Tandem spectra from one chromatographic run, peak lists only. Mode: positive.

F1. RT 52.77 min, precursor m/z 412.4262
212.261  46;
240.251  39;
241.275  4;
268.111  6;
298.138  3;
301.258  10;
349.365  5;
353.415  3;
366.418  7;
370.432  5;
382.458  4;
384.460  9;
394.440  100

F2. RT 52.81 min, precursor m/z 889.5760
341.414  3;
469.487  3;
583.463  4;
605.626  3;
629.740  100;
647.798  3;
706.860  5;
733.000  4;
758.804  3;
759.489  2;
798.940  2;
829.027  3;
830.949  4;
857.821  12;
861.584  6;
871.134  10;
871.833  28;
872.801  5

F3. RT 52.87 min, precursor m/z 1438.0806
704.666  2;
706.641  86;
720.735  12;
732.668  100;
733.743  3;
746.750  15;
889.787  4;
915.751  7;
1379.351  5

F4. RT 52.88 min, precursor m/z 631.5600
173.177  15;
175.114  27;
177.209  33;
178.167  30;
201.196  16;
216.223  17;
267.302  30;
268.308  26;
271.277  35;
272.255  52;
341.376  43;
342.376  89;
345.348  50;
346.337  100;
347.325  59;
557.669  29;
575.678  17;
613.709  44

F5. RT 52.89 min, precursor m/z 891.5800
136.075  3;
162.881  3;
178.023  4;
180.881  3;
184.073  11;
206.038  3;
218.198  3;
233.068  100;
307.106  7;
319.221  4;
591.420  4;
627.534  12;
644.309  4;
649.449  4;
842.537  3;
878.532  4;
881.634  3;
886.785  3

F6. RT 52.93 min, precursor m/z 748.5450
184.034  100;
184.775  6;
198.108  6;
339.363  5;
340.376  9;
341.251  6;
409.371  4;
464.451  3;
548.614  3;
563.717  17;
564.660  7;
565.611  16;
607.692  9;
661.628  3;
688.618  27;
689.634  60;
730.653  53;
731.715  4

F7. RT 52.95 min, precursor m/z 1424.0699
690.750  70;
691.670  100;
692.697  37;
704.784  10;
705.682  8;
706.770  4;
732.694  50;
733.697  51;
734.773  21;
746.700  10;
747.851  12;
748.856  7;
874.800  3;
875.759  5;
916.878  7;
917.849  5;
1364.353  9;
1365.401  9

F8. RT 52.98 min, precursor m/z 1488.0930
572.694  2;
696.578  3;
706.719  5;
732.664  91;
733.605  2;
746.678  17;
754.656  9;
755.816  20;
756.667  100;
757.485  4;
770.688  10;
782.693  9;
915.717  5;
939.793  6;
965.775  2;
1429.315  5

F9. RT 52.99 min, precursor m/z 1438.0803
705.893  6;
706.711  68;
707.677  85;
708.673  22;
720.692  10;
721.651  11;
732.672  75;
733.678  100;
734.674  33;
746.675  9;
747.662  12;
748.745  5;
890.807  5;
915.885  6;
916.790  15;
917.766  12;
1380.262  4;
1381.284  6

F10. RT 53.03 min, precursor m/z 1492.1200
732.733  80;
733.698  89;
734.688  22;
746.718  12;
747.721  13;
748.745  4;
758.743  81;
759.725  100;
760.694  25;
772.702  10;
773.732  16;
774.818  4;
915.830  4;
916.735  6;
941.849  4;
942.884  5;
1432.310  7;
1433.335  4

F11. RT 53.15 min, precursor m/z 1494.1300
732.760  39;
733.753  84;
734.735  84;
735.704  44;
736.710  9;
747.762  13;
748.755  12;
749.765  7;
758.742  43;
759.753  87;
760.743  100;
761.742  53;
762.743  9;
773.811  13;
774.810  13;
775.870  9;
943.837  7;
1434.394  13

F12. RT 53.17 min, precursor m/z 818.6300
184.082  44;
185.143  10;
233.090  8;
480.440  7;
518.490  13;
573.617  8;
631.802  8;
632.773  14;
633.746  49;
677.653  10;
720.766  8;
732.673  36;
733.690  100;
747.777  23;
758.713  28;
759.718  25;
760.795  32;
800.869  36

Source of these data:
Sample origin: Homo sapiens
Mass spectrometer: LTQ Orbitrap Velos
Study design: Lipidomics of primary human airway epithelial cells infected with icMERS-CoV or mock-infected, sampled over a 0-48 h time course. The study asks how the host lipid profile changes during coronavirus infection.
Preparation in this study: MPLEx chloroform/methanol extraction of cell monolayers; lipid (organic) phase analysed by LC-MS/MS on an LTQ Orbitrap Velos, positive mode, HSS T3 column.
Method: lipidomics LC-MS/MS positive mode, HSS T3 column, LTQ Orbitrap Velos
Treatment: icMERS-CoV infection
Time: 0 h
Material: primary human airway epithelial cells
Study: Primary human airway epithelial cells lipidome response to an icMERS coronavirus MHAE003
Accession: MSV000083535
